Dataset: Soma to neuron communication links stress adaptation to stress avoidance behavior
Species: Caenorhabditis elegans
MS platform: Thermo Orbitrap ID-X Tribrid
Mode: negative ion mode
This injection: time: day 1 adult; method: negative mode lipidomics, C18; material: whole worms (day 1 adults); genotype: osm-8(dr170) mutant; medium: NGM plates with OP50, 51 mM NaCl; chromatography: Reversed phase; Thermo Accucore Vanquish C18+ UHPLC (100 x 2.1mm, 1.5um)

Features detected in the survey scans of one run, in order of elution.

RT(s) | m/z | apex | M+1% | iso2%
545 | 660.4608 | 2.0e5 | 41 | -
545 | 746.4970 | 1.6e5 | 45 | 98
545 | 758.5337 | 4.7e4 | - | -
545 | 376.2057 | 3.9e4 | - | -
545 | 561.2551 | 3.9e4 | - | -
546 | 840.5656 | 1.0e5 | - | -
546 | 317.9767 | 4.0e4 | - | -
548 | 909.5670 | 7.0e4 | 87 | -
549 | 698.4762 | 1.8e5 | 55 | -
549 | 408.3480 | 9.9e4 | - | -
552 | 896.5627 | 1.3e5 | 45 | -
552 | 773.5191 | 8.2e4 | - | -
552 | 743.5061 | 5.5e4 | - | -
552 | 455.3012 | 4.8e4 | - | -
552 | 446.2112 | 4.4e4 | - | -
552 | 477.3067 | 4.0e4 | - | -
552 | 425.2178 | 3.7e4 | - | -
554 | 627.5206 | 1.1e5 | - | -
554 | 783.5172 | 9.2e4 | - | -
554 | 1047.5393 | 7.0e4 | - | -
554 | 280.2363 | 5.2e4 | - | -
554 | 295.1550 | 4.2e4 | - | -
554 | 510.2190 | 4.1e4 | - | -
555 | 768.5177 | 1.9e5 | 49 | -
555 | 710.4764 | 1.7e5 | 47 | -
555 | 730.5022 | 7.6e4 | - | -
557 | 742.5382 | 6.0e4 | - | -
557 | 411.3840 | 4.8e4 | - | -
557 | 436.1823 | 3.9e4 | - | -
558 | 733.5022 | 1.1e5 | 48 | -
558 | 796.5125 | 7.0e4 | - | -
558 | 499.3638 | 3.8e4 | - | -
560 | 533.2604 | 9.4e4 | - | -
560 | 645.4975 | 7.9e4 | - | -
560 | 301.0928 | 4.6e4 | - | -
560 | 549.2552 | 4.4e4 | - | -
560 | 425.3633 | 3.9e4 | - | -
561 | 972.5935 | 7.5e4 | - | -
561 | 367.1760 | 4.5e4 | - | -
561 | 284.1221 | 4.1e4 | - | -
561 | 565.2863 | 3.8e4 | - | -
563 | 822.5283 | 9.3e4 | - | -
563 | 603.3385 | 4.3e4 | - | -
564 | 852.5751 | 1.8e5 | - | -
564 | 908.5628 | 1.3e5 | 49 | -
564 | 762.5071 | 1.2e5 | - | -
564 | 555.3837 | 7.6e4 | - | -
564 | 477.1974 | 4.6e4 | - | -
564 | 433.2803 | 4.0e4 | - | -
566 | 742.5026 | 1.3e5 | 48 | -
566 | 834.5282 | 1.0e5 | - | -
566 | 396.3481 | 7.8e4 | - | -
566 | 920.5623 | 7.8e4 | - | -
566 | 261.1706 | 5.3e4 | - | -
566 | 362.1900 | 3.7e4 | - | -
567 | 745.5021 | 1.9e5 | 66 | -
567 | 369.2281 | 6.3e4 | - | -
567 | 254.2206 | 5.2e4 | - | -
567 | 439.3425 | 4.8e4 | - | -
567 | 258.1427 | 4.4e4 | - | -
567 | 725.4952 | 4.3e4 | - | -
567 | 409.2957 | 4.2e4 | - | -
567 | 281.1031 | 4.2e4 | - | -
567 | 492.2530 | 4.1e4 | - | -
567 | 453.3584 | 4.0e4 | - | -
569 | 485.4574 | 1.7e5 | 33 | -
569 | 559.3124 | 7.9e4 | - | -
569 | 693.4736 | 7.8e4 | - | -
569 | 840.5311 | 5.3e4 | - | -
569 | 427.3427 | 5.1e4 | - | -
569 | 339.2174 | 4.6e4 | - | -
569 | 483.3325 | 4.5e4 | - | -
569 | 513.3432 | 4.4e4 | - | -
569 | 289.9983 | 4.4e4 | - | -
569 | 257.2122 | 4.3e4 | - | -
569 | 469.2441 | 4.3e4 | - | -
569 | 389.2543 | 3.9e4 | - | -
569 | 446.2475 | 3.9e4 | - | -
570 | 477.2340 | 1.9e5 | - | -
570 | 255.1601 | 9.3e4 | - | -
570 | 543.2809 | 5.8e4 | - | -
570 | 513.2704 | 5.5e4 | - | -
570 | 577.3230 | 4.8e4 | - | -
570 | 273.9785 | 4.7e4 | - | -
570 | 416.2006 | 4.5e4 | - | -
570 | 302.1690 | 4.2e4 | - | -
570 | 467.3377 | 4.2e4 | - | -
570 | 453.3219 | 4.2e4 | - | -
570 | 373.2593 | 4.2e4 | - | -
570 | 331.2126 | 4.1e4 | - | -
570 | 497.3484 | 4.0e4 | - | -
570 | 499.3275 | 4.0e4 | - | -
572 | 475.2545 | 1.9e5 | 30 | -
572 | 850.5593 | 1.4e5 | 60 | -
572 | 455.3376 | 7.3e4 | - | -
572 | 427.2335 | 7.1e4 | - | -
572 | 381.3737 | 7.0e4 | - | -
572 | 292.1918 | 6.2e4 | - | -
572 | 340.2936 | 6.1e4 | - | -
572 | 411.2022 | 5.4e4 | - | -
572 | 563.3072 | 5.3e4 | - | -
572 | 411.2750 | 4.9e4 | - | -
572 | 353.3059 | 4.7e4 | - | -
572 | 545.3331 | 4.6e4 | - | -
572 | 471.3325 | 4.5e4 | - | -
572 | 520.2844 | 4.1e4 | - | -
572 | 461.3118 | 3.9e4 | - | -
572 | 327.1084 | 3.9e4 | - | -
573 | 686.4761 | 2.1e5 | 40 | -
573 | 867.5500 | 9.9e4 | 44 | -
573 | 501.2704 | 9.7e4 | - | -
573 | 367.2852 | 9.6e4 | - | -
573 | 810.5284 | 8.3e4 | - | -
573 | 311.2592 | 8.3e4 | - | -
573 | 401.2542 | 8.1e4 | - | -
573 | 471.2961 | 6.3e4 | - | -
573 | 427.2700 | 5.9e4 | - | -
573 | 507.2809 | 5.4e4 | - | -
573 | 382.3405 | 4.9e4 | - | -
573 | 455.3740 | 4.9e4 | - | -
573 | 295.1550 | 4.9e4 | - | -
573 | 511.4002 | 4.6e4 | - | -
573 | 536.2795 | 4.2e4 | - | -
573 | 587.3072 | 4.0e4 | - | -
573 | 926.5910 | 3.8e4 | - | -
575 | 457.2805 | 8.7e4 | - | -
575 | 427.3064 | 8.4e4 | - | -
575 | 648.4606 | 8.0e4 | - | -
575 | 780.5176 | 7.1e4 | - | -
575 | 1028.5810 | 6.7e4 | - | -
575 | 429.2856 | 6.0e4 | - | -
575 | 289.9926 | 5.8e4 | - | -
575 | 443.3012 | 5.5e4 | - | -
575 | 409.3321 | 5.3e4 | - | -
575 | 497.3846 | 4.0e4 | - | -
576 | 773.5167 | 1.2e5 | - | -
576 | 366.3376 | 8.5e4 | - | -
576 | 300.1533 | 6.9e4 | - | -
576 | 573.3281 | 5.0e4 | - | -
576 | 439.3063 | 4.2e4 | - | -
576 | 415.3063 | 4.1e4 | - | -
576 | 430.2162 | 3.8e4 | - | -
576 | 478.2738 | 3.7e4 | - | -
578 | 783.5177 | 6.4e4 | - | -
578 | 257.2396 | 4.8e4 | - | -
578 | 281.1758 | 4.3e4 | - | -
578 | 649.3439 | 4.1e4 | - | -
578 | 332.1796 | 4.1e4 | - | -
578 | 489.3067 | 4.1e4 | - | -
580 | 761.5809 | 1.1e5 | - | -
580 | 843.5843 | 8.2e4 | - | -
580 | 485.2754 | 5.8e4 | - | -
580 | 284.1221 | 4.4e4 | - | -
580 | 411.2386 | 4.1e4 | - | -
581 | 328.2574 | 3.8e4 | - | -
583 | 795.5174 | 2.7e5 | 46 | -
583 | 764.5440 | 1.4e5 | 60 | -
583 | 884.5626 | 9.0e4 | - | -
583 | 447.1871 | 6.6e4 | - | -
583 | 301.0929 | 5.7e4 | - | -
583 | 416.2368 | 4.9e4 | - | -
583 | 543.3173 | 4.0e4 | - | -
584 | 721.5023 | 2.1e5 | 46 | -
584 | 736.4917 | 1.8e5 | 52 | -
584 | 934.5786 | 1.1e5 | 57 | -
586 | 253.1808 | 4.7e4 | - | -
586 | 806.5343 | 4.2e4 | - | -
586 | 477.1975 | 4.0e4 | - | -
587 | 843.5503 | 5.2e4 | - | -
587 | 345.1188 | 4.3e4 | - | -
587 | 297.0977 | 3.8e4 | - | -
589 | 794.5308 | 4.8e4 | - | -
590 | 674.4762 | 2.3e5 | 36 | -
590 | 922.5781 | 1.6e5 | 57 | -
590 | 878.5904 | 5.0e4 | - | -
592 | 797.5331 | 1.2e5 | - | -
592 | 742.5376 | 6.3e4 | - | -
592 | 747.4970 | 6.1e4 | - | -
592 | 796.5492 | 5.2e4 | - | -
593 | 700.3239 | 1.1e5 | - | -
593 | 549.2551 | 3.8e4 | - | -
595 | 790.5389 | 1.4e5 | 56 | -
595 | 809.5331 | 7.8e4 | - | -
596 | 897.5484 | 1.4e5 | 56 | -
596 | 972.5936 | 1.2e5 | 52 | -
598 | 739.4793 | 1.4e5 | 59 | -
598 | 317.9767 | 4.1e4 | - | -
598 | 253.1809 | 3.8e4 | - | -
599 | 686.4763 | 1.7e5 | 46 | -
599 | 788.5230 | 5.5e4 | - | -
599 | 305.0231 | 4.3e4 | - | -
599 | 453.2339 | 4.0e4 | - | -
601 | 730.5026 | 1.5e5 | 50 | -
601 | 810.5299 | 1.1e5 | - | -
602 | 427.3429 | 4.2e4 | - | -
604 | 818.4947 | 2.1e5 | 53 | -
604 | 884.5622 | 1.5e5 | - | -
604 | 733.5023 | 1.2e5 | - | -
604 | 433.1714 | 5.7e4 | - | -
604 | 503.2131 | 5.1e4 | - | -
